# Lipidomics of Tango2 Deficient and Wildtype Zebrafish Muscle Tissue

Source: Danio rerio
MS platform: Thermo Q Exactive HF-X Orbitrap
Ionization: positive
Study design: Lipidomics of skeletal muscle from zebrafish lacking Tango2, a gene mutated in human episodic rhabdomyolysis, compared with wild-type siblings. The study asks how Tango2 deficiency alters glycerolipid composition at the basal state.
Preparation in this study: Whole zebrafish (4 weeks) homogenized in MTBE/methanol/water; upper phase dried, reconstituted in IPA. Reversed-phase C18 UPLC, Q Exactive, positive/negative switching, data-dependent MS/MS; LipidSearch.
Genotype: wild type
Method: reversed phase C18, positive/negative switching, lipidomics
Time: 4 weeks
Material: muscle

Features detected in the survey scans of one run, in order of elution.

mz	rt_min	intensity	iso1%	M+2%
1732.1337	8.41	3.5e7	111	65
1664.0673	8.41	2.0e7	114	58
1619.0885	8.41	6.5e6	-	-
690.5070	8.41	4.9e6	41	-
1762.1456	8.41	4.5e6	98	-
1506.0547	8.41	4.4e6	85	-
1668.1066	8.41	4.3e6	74	84
1779.1169	8.41	3.8e6	-	-
605.3755	8.41	3.4e6	-	-
772.5482	8.41	3.0e6	-	-
857.4513	8.41	2.8e6	-	-
568.3403	8.41	2.4e6	-	-
1632.1017	8.43	4.0e7	93	-
1682.1177	8.43	3.9e7	102	63
1644.0992	8.43	9.2e6	145	83
843.5717	8.43	3.4e6	-	-
1494.0545	8.43	3.1e6	-	-
1502.4102	8.43	2.8e6	-	-
1724.4668	8.43	2.6e6	-	-
1532.0711	8.45	1.6e7	88	-
808.4887	8.45	1.4e7	53	-
1572.0023	8.45	1.3e7	119	61
850.5749	8.45	1.2e7	59	-
1709.1382	8.45	1.0e7	56	28
712.5277	8.45	6.5e6	44	-
1203.3369	8.45	5.4e6	111	-
1482.0552	8.45	5.3e6	87	47
1721.4697	8.45	3.3e6	-	-
1350.3741	8.45	3.2e6	123	-
824.4620	8.45	3.2e6	-	-
626.4773	8.45	2.4e6	-	-
1658.1143	8.47	3.2e7	118	63
876.5516	8.47	3.1e7	64	-
702.5068	8.47	1.9e7	48	11
1540.0378	8.47	9.5e6	91	54
892.5258	8.47	9.1e6	67	25
1544.0687	8.47	4.5e6	-	-
1553.0441	8.47	2.8e6	-	-
1582.0853	8.50	1.5e7	91	-
760.5453	8.50	1.0e7	45	-
1131.3159	8.50	7.4e6	-	-
1521.0723	8.50	6.9e6	-	-
1620.1024	8.50	6.6e6	121	68
279.0934	8.50	3.1e6	-	-
1576.4291	8.50	2.7e6	-	-
776.5203	8.52	4.5e7	50	-
1508.0704	8.52	2.6e7	101	50
810.5623	8.52	2.3e7	44	-
1570.0876	8.52	1.3e7	98	-
792.4908	8.52	9.5e6	53	-
1612.1227	8.52	9.3e6	51	-
796.5479	8.52	4.6e6	36	-
744.4950	8.52	3.4e6	-	-
717.4455	8.52	3.2e6	-	-
822.5645	8.54	4.9e7	47	16
842.5096	8.54	2.4e7	50	21
767.4596	8.54	6.8e6	-	-
765.5629	8.54	5.1e6	-	-
653.4431	8.54	4.3e6	-	-
868.5231	8.54	3.8e6	-	-
647.4229	8.56	5.2e7	52	11
1640.0693	8.56	4.1e7	97	62
710.4748	8.56	3.6e6	-	-
591.3604	8.56	3.6e6	-	-
1647.0938	8.56	2.9e6	-	-
623.3858	8.56	2.8e6	-	-
663.4162	8.56	2.5e6	-	-
569.4575	8.56	2.3e6	-	-
1590.0538	8.59	2.3e7	111	-
874.4797	8.59	1.4e7	54	34
824.5233	8.59	1.3e7	49	-
1622.0190	8.59	1.0e7	120	68
691.5393	8.59	6.6e6	-	-
683.5049	8.59	4.3e6	-	-
718.5303	8.59	3.0e6	-	-
1650.4468	8.59	2.5e6	-	-
1567.0537	8.59	2.5e6	-	-
858.5052	8.61	4.7e7	54	19
366.3730	8.61	3.4e7	27	-
750.5430	8.61	3.1e7	46	-
1694.0185	8.61	9.6e6	105	61
1614.0409	8.61	8.1e6	87	-
883.5299	8.61	6.3e6	39	-
608.4655	8.61	6.2e6	-	-
1602.0543	8.61	4.9e6	87	62
1678.0490	8.61	4.6e6	136	-
1719.0480	8.61	4.6e6	-	-
349.3462	8.61	3.0e6	-	-
762.5438	8.63	5.6e7	59	-
834.5643	8.63	5.5e7	56	-
795.5727	8.63	3.2e7	26	-
623.5022	8.63	2.4e7	47	14
842.5694	8.63	2.1e7	54	-
1690.0847	8.63	1.0e7	112	53
842.5281	8.63	9.1e6	-	-
354.2789	8.63	7.1e6	39	-
870.6014	8.63	6.8e6	81	-
1661.0335	8.63	4.3e6	-	-
385.2738	8.63	3.7e6	-	-
340.3573	8.65	4.5e7	20	-
1648.0366	8.65	2.9e7	100	52
851.6365	8.65	2.4e7	53	16
218.8575	8.65	8.8e6	-	-
1638.0413	8.65	8.5e6	107	-
1206.3331	8.65	3.5e6	-	-
815.4636	8.65	2.4e6	-	-
1534.0862	8.67	4.8e7	101	54
1598.0156	8.67	1.1e7	79	59
1667.0889	8.67	5.2e6	76	-
1634.1175	8.70	5.2e7	98	-
1579.0587	8.70	2.7e6	-	-
1710.1461	8.70	2.6e6	109	-
520.3395	8.70	2.5e6	-	-
1660.1336	8.72	4.2e7	-	-
1522.0858	8.72	2.8e7	93	40
1592.0672	8.72	2.4e7	105	67
786.5609	8.72	2.1e7	47	69
1684.1352	8.72	9.0e6	81	-
743.4644	8.72	7.1e6	37	-
834.5065	8.72	6.9e6	44	-
1625.0457	8.72	5.3e6	-	-
518.3246	8.72	3.2e6	-	-
818.5101	8.74	3.4e7	41	16
1546.0868	8.74	2.1e7	99	-
1542.0540	8.74	2.1e7	93	-
585.4512	8.74	9.1e6	52	-
1652.1317	8.74	7.9e6	91	-
1575.0172	8.74	7.0e6	-	-
602.4790	8.74	6.2e6	-	-
1352.3736	8.74	4.2e6	-	-
567.4403	8.74	2.5e6	-	-
918.5435	8.74	2.5e6	-	-
707.4419	8.74	2.4e6	-	-
1798.4862	8.74	2.2e6	-	-
814.5750	8.76	5.2e7	53	-
716.5224	8.76	2.2e7	40	12
677.4323	8.76	1.6e7	48	15
1597.1068	8.76	1.1e7	-	-
902.5651	8.76	9.5e6	68	-
1566.0488	8.76	6.8e6	-	-
1523.9991	8.76	6.6e6	111	54
981.2801	8.76	5.5e6	-	-
583.4729	8.76	2.7e6	-	-
599.5036	8.78	3.8e7	44	9
826.5366	8.78	3.4e7	49	-
784.5491	8.78	2.1e7	59	-
712.4921	8.78	1.7e7	41	13
864.5897	8.78	1.4e7	49	-
571.4720	8.78	1.3e7	40	-
784.4892	8.78	9.4e6	47	-
842.5110	8.78	8.7e6	41	-
884.5796	8.78	5.9e6	58	-
436.7936	8.78	3.3e6	-	-
748.5483	8.78	3.1e6	-	-
1516.0393	8.78	3.1e6	102	-
1555.0586	8.78	2.9e6	-	-
1276.3570	8.78	2.7e6	-	-
343.2953	8.78	2.6e6	-	-
683.6079	8.78	2.5e6	-	-
429.3728	8.81	1.4e7	30	-
726.5432	8.81	8.2e6	37	-
881.5157	8.81	5.6e6	-	-
1796.6957	8.81	5.5e6	158	87
846.6015	8.83	1.7e7	52	-
531.4079	8.83	1.5e7	33	-
980.2784	8.83	5.1e6	-	-
724.4922	8.83	3.3e6	-	-
772.5775	8.83	2.6e6	-	-
464.4466	8.83	2.4e6	-	-
1702.1424	8.83	2.3e6	-	-
1723.4676	8.83	2.3e6	-	-
776.5207	8.85	3.1e7	49	-
678.5068	8.85	2.9e7	46	10
738.5436	8.85	2.7e7	45	-
868.5261	8.85	2.1e7	56	18
760.5476	8.85	7.6e6	40	-
717.4473	8.85	3.3e6	-	-
794.4900	8.85	2.6e6	-	-
1682.1198	8.85	2.6e6	148	-
1626.1212	8.85	2.6e6	-	-
573.4879	8.87	1.9e7	41	-
1622.1209	8.87	1.7e7	109	-
712.5268	8.87	3.4e6	-	-
1647.1210	8.87	2.8e6	-	-
707.5683	8.87	2.8e6	-	-
1350.3731	8.87	2.3e6	-	-
1484.6322	8.89	1.2e7	105	53
1642.0846	8.89	1.1e7	104	89
770.5140	8.89	8.4e6	58	-
1678.1447	8.89	6.3e6	106	74
1632.0979	8.89	5.9e6	-	-
1606.0889	8.89	5.9e6	121	-
1666.1455	8.89	5.6e6	63	-
1279.3546	8.89	2.6e6	-	-
1572.1029	8.92	4.2e7	75	62
1496.0691	8.92	2.1e7	86	-
1505.1103	8.92	9.7e6	98	58
1429.0765	8.92	8.5e6	93	47
1567.0559	8.92	8.2e6	-	-
1603.1206	8.92	7.5e6	-	-
